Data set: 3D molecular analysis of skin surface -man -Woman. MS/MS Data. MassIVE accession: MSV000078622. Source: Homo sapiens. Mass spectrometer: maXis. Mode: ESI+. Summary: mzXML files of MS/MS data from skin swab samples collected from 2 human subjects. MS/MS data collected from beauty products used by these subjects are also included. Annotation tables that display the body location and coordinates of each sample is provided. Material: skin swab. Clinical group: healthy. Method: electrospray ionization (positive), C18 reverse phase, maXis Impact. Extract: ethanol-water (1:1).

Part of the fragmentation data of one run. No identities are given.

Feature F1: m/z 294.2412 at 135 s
85.000: 0.32 / 94.921: 0.29 / 102.100: 0.32 / 102.948: 0.32 / 157.104: 0.33
160.133: 1.00 / 246.056: 0.31 / 260.086: 0.36 / 267.009: 0.41 / 271.149: 0.36

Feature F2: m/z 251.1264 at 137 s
128.076: 0.15 / 133.102: 0.14 / 137.055: 0.19 / 185.120: 0.15 / 216.076: 0.14
222.933: 0.22 / 232.119: 0.15 / 233.038: 0.14 / 249.148: 0.15 / 251.125: 1.00

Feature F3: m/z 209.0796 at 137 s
85.918: 0.44 / 93.013: 0.31 / 99.040: 0.47 / 109.032: 0.39 / 117.072: 0.43
169.119: 0.44 / 176.036: 0.16 / 188.072: 0.55 / 192.067: 0.47 / 209.079: 1.00

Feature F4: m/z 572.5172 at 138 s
139.045: 0.54 / 239.058: 0.51 / 253.919: 0.53 / 342.985: 0.55 / 344.136: 0.51
347.136: 0.56 / 384.092: 0.49 / 407.138: 0.54 / 447.719: 0.56 / 526.498: 1.00

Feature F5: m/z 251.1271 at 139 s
95.088: 0.16 / 109.028: 0.14 / 133.036: 0.14 / 174.179: 0.14 / 200.049: 0.17
208.135: 0.16 / 211.076: 0.14 / 219.005: 0.17 / 229.066: 0.14 / 251.125: 1.00

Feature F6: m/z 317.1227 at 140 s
107.053: 0.38 / 150.056: 0.38 / 182.051: 0.38 / 194.063: 0.96 / 197.079: 0.57
209.081: 1.00 / 227.089: 0.48 / 263.091: 0.56 / 271.165: 0.40 / 281.107: 0.60

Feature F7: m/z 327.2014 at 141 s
129.103: 0.15 / 133.085: 1.00 / 177.112: 0.28 / 221.139: 0.19 / 229.152: 0.16
239.148: 0.24 / 283.178: 0.20 / 285.277: 0.25 / 325.164: 0.55 / 327.204: 0.46

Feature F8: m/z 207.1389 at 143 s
91.060: 0.48 / 107.086: 0.42 / 109.104: 0.43 / 115.024: 0.50 / 137.064: 0.42
159.026: 0.48 / 163.046: 0.49 / 187.159: 0.53 / 193.133: 0.46 / 205.090: 1.00

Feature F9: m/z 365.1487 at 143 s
131.151: 0.21 / 135.837: 0.22 / 185.114: 0.23 / 242.991: 0.21 / 256.026: 0.24
273.066: 0.21 / 281.132: 0.21 / 363.162: 1.00 / 363.221: 0.21 / 365.151: 0.53

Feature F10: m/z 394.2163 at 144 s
136.053: 0.11 / 136.076: 0.14 / 136.099: 0.12 / 186.164: 0.12 / 188.069: 0.13
250.308: 0.15 / 323.042: 0.12 / 333.204: 0.13 / 352.033: 0.13 / 394.215: 1.00

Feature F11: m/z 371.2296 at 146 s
133.088: 0.47 / 140.074: 0.40 / 167.065: 0.39 / 177.116: 0.75 / 283.178: 0.38
303.340: 0.53 / 314.148: 0.37 / 327.217: 0.35 / 369.164: 0.41 / 371.228: 1.00

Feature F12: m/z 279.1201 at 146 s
92.864: 0.92 / 111.047: 0.83 / 133.107: 0.69 / 173.057: 0.67 / 177.990: 0.73
196.061: 0.84 / 237.112: 1.00 / 239.080: 0.69 / 243.131: 0.86 / 245.230: 0.77

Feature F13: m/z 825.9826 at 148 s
223.103: 0.56 / 272.143: 0.57 / 385.048: 0.57 / 447.088: 0.67 / 688.910: 0.79
695.328: 1.00 / 702.531: 0.58 / 727.514: 0.64 / 781.708: 0.57 / 810.002: 0.63

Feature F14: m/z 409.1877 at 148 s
136.062: 0.16 / 249.874: 0.19 / 250.075: 0.14 / 268.094: 0.14 / 298.201: 0.16
315.168: 0.14 / 331.115: 0.15 / 347.140: 0.15 / 407.194: 0.39 / 409.183: 1.00

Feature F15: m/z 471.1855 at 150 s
130.037: 0.23 / 185.041: 0.22 / 201.920: 0.23 / 261.211: 0.25 / 283.106: 0.21
356.088: 0.23 / 360.847: 0.28 / 413.483: 0.25 / 469.181: 0.37 / 471.181: 1.00

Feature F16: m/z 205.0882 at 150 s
123.086: 0.83 / 128.983: 0.92 / 143.110: 0.92 / 145.105: 0.75 / 160.059: 0.83
163.942: 0.85 / 164.988: 0.77 / 165.103: 1.00 / 187.107: 0.90 / 189.094: 0.75

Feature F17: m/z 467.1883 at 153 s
143.003: 0.08 / 197.105: 0.08 / 210.083: 0.08 / 281.092: 0.08 / 281.132: 0.08
309.135: 0.08 / 434.139: 0.08 / 456.287: 0.09 / 460.227: 0.08 / 467.187: 1.00

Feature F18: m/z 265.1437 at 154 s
111.122: 0.59 / 117.076: 1.00 / 184.103: 0.78 / 187.113: 0.59 / 188.990: 0.58
193.083: 0.69 / 194.088: 0.64 / 205.077: 0.59 / 207.145: 0.64 / 218.064: 0.68

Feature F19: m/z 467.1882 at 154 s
221.015: 0.11 / 224.088: 0.09 / 253.086: 0.11 / 266.100: 0.09 / 280.119: 0.11
288.055: 0.13 / 302.225: 0.10 / 359.355: 0.09 / 465.206: 0.14 / 467.190: 1.00

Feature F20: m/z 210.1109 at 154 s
86.012: 0.27 / 109.032: 0.26 / 119.059: 0.35 / 139.103: 0.26 / 153.092: 0.25
163.980: 0.28 / 167.065: 0.27 / 170.990: 0.26 / 186.993: 0.26 / 210.110: 1.00

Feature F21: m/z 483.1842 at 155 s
137.057: 0.12 / 230.104: 0.10 / 315.123: 0.12 / 342.683: 0.11 / 415.112: 0.11
417.747: 0.11 / 449.262: 0.10 / 462.784: 0.11 / 480.257: 0.13 / 483.185: 1.00

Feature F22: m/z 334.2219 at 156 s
126.062: 0.15 / 169.132: 0.17 / 181.048: 0.16 / 215.131: 0.33 / 261.871: 0.17
273.020: 0.17 / 297.178: 0.19 / 317.214: 0.17 / 332.209: 0.18 / 334.222: 1.00

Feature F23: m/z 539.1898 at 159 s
130.068: 0.26 / 226.121: 0.27 / 251.141: 0.27 / 311.108: 0.40 / 480.472: 0.29
489.484: 0.41 / 498.493: 0.39 / 507.948: 0.32 / 508.993: 0.29 / 539.188: 1.00

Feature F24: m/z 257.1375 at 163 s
106.038: 0.16 / 123.046: 0.15 / 139.994: 0.15 / 196.092: 0.18 / 196.181: 0.16
213.125: 0.13 / 231.068: 0.13 / 237.099: 0.14 / 250.818: 0.15 / 257.134: 1.00

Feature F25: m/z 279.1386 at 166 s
162.018: 0.22 / 167.059: 0.21 / 211.079: 0.39 / 214.068: 0.22 / 220.971: 0.24
237.087: 0.32 / 249.201: 0.25 / 261.204: 0.25 / 264.049: 0.24 / 279.137: 1.00

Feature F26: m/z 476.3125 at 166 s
133.087: 0.39 / 211.080: 0.37 / 225.092: 0.31 / 279.142: 0.46 / 306.732: 0.32
309.182: 0.35 / 430.410: 0.36 / 459.282: 1.00 / 460.275: 0.61 / 476.306: 0.45

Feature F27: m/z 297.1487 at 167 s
103.061: 0.78 / 147.077: 0.61 / 156.103: 0.57 / 160.986: 0.58 / 213.099: 0.68
216.122: 0.55 / 237.096: 0.63 / 247.097: 0.64 / 249.122: 0.72 / 295.149: 1.00

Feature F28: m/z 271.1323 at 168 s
130.050: 0.21 / 133.010: 0.20 / 177.006: 0.21 / 197.080: 0.18 / 233.071: 0.17
251.166: 0.22 / 253.152: 0.22 / 263.144: 0.20 / 269.132: 0.20 / 271.130: 1.00

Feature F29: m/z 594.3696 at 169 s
243.069: 0.46 / 261.120: 0.48 / 435.159: 0.63 / 465.038: 0.46 / 503.289: 0.55
525.281: 1.00 / 547.266: 0.51 / 576.106: 0.54 / 592.391: 0.46 / 594.362: 0.68

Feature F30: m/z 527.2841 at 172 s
149.058: 0.13 / 181.045: 0.21 / 182.056: 0.13 / 243.038: 0.13 / 267.133: 0.12
267.159: 0.24 / 282.161: 0.12 / 283.155: 0.13 / 355.153: 0.12 / 525.285: 1.00
